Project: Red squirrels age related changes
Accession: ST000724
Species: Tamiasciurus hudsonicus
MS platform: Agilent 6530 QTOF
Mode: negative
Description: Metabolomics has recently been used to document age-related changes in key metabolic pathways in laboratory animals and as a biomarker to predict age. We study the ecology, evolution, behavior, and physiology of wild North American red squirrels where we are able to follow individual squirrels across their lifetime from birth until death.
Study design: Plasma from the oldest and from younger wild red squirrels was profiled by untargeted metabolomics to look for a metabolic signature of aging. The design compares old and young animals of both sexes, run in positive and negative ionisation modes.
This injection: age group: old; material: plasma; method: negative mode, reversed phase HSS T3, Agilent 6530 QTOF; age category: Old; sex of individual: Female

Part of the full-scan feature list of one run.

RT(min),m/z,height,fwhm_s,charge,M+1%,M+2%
24.83,878.592,8.5e3,4,1,58,30
24.84,217.952,1.1e4,7,1,19,-
24.84,812.581,8.3e3,4,1,54,19
24.87,740.524,1.1e4,5,1,48,-
24.88,790.542,2.0e4,4,1,47,17
24.88,748.530,6.9e4,4,1,46,13
24.88,766.540,9.3e3,6,-,-,-
24.90,804.579,4.2e5,6,1,47,12
24.91,716.525,5.0e4,4,1,42,10
24.91,794.549,2.8e4,8,1,51,48
24.92,700.529,2.7e4,4,1,42,11
24.93,724.530,2.7e4,6,1,43,12
24.93,367.359,2.1e4,4,1,28,5
24.96,872.564,1.7e4,6,1,51,16
24.98,217.952,1.3e4,7,1,20,7
24.99,878.592,3.2e4,4,1,54,19
24.99,838.597,1.7e4,4,1,55,17
24.99,173.927,9.3e3,17,-,-,-
25.03,790.544,1.3e4,5,1,44,-
25.03,814.596,1.2e4,4,1,52,-
25.03,898.580,9.0e3,4,1,53,17
25.07,726.545,1.9e4,4,1,43,14
25.08,854.594,2.6e5,5,1,50,14
25.08,844.564,1.4e4,5,1,55,47
25.12,766.542,4.0e5,4,1,48,12
25.15,830.594,3.3e5,8,1,50,13
25.18,742.541,5.0e5,4,1,45,11
25.19,820.565,2.1e4,11,1,47,42
25.19,724.529,8.4e3,4,-,-,-
25.21,610.542,8.2e4,4,1,40,9
25.21,600.513,1.6e4,4,1,44,40
25.24,898.580,1.5e4,9,1,49,16
25.25,173.928,1.1e4,7,-,-,-
25.29,818.593,3.6e4,6,1,48,-
25.36,217.952,1.3e4,33,-,-,-
25.40,790.598,2.1e4,5,1,47,15
25.43,856.610,8.0e4,10,1,51,16
25.43,803.630,2.3e4,5,1,53,16
25.43,173.929,1.1e4,14,-,-,-
25.43,846.582,8.6e3,10,1,54,54
25.46,880.610,3.4e4,5,1,52,18
25.50,750.545,2.2e4,5,1,47,14
25.51,924.596,1.1e4,12,1,56,20
25.54,806.592,1.9e4,5,1,51,16
25.58,656.583,1.1e4,5,1,46,12
25.58,646.554,9.7e3,5,1,47,37
25.59,726.545,1.6e4,5,1,48,-
25.60,844.608,2.5e4,6,1,52,21
25.65,163.898,8.1e3,14,-,-,-
25.67,840.613,1.1e4,5,1,55,19
25.69,900.594,1.8e4,13,1,51,17
25.71,129.936,1.1e4,43,-,-,-
25.72,173.927,1.3e4,21,-,-,-
25.73,752.560,6.8e4,4,1,45,12
25.73,822.577,1.9e4,10,1,47,47
25.73,832.609,2.0e5,7,1,51,14
25.73,822.579,1.9e4,9,1,46,46
25.75,744.555,3.8e4,4,1,47,13
25.75,816.612,1.2e4,7,1,49,17
25.77,728.561,1.1e5,4,1,44,11
25.84,855.658,1.0e4,6,1,55,17
26.00,926.610,9.2e3,8,1,55,20
26.01,858.624,2.9e4,8,1,53,18
26.19,628.545,2.1e4,6,1,45,44
26.19,724.520,2.1e4,6,1,58,20
26.19,638.574,1.2e4,6,1,44,11
26.39,465.305,1.8e4,24,1,34,11
26.50,831.661,2.9e4,6,1,52,15
26.50,899.648,9.3e3,7,1,51,16
26.52,730.577,8.1e3,6,1,45,14
26.64,857.676,3.7e4,7,1,51,16
26.64,925.663,1.1e4,8,1,59,20
26.73,674.587,8.8e3,7,1,47,43
26.74,770.561,2.1e4,7,1,56,18
26.91,796.577,1.1e4,6,1,63,22
27.44,599.321,1.8e4,47,-,-,-
27.47,784.577,1.2e4,7,1,59,23
27.59,752.551,4.0e4,8,1,57,21
27.59,656.576,3.8e4,7,1,47,40
27.59,666.605,1.7e4,7,1,43,12
27.74,473.284,9.4e4,36,-,-,-
27.77,474.287,2.9e4,37,-,-,-
27.79,778.566,2.6e4,7,1,58,21
27.79,682.591,2.0e4,7,1,51,44
27.79,692.620,8.0e3,7,1,52,13
27.97,859.692,1.8e4,8,1,57,17
28.35,798.592,1.2e4,8,1,57,-
28.50,670.592,2.0e4,8,1,42,40
28.50,766.566,1.9e4,8,1,59,22
28.50,680.620,8.0e3,8,1,50,13
29.57,685.611,2.9e4,10,-,-,-
29.58,686.607,2.7e4,10,1,38,9
29.59,694.636,2.1e4,10,1,49,13
29.60,684.608,6.4e4,10,-,-,-
29.60,780.583,5.6e4,10,1,58,20
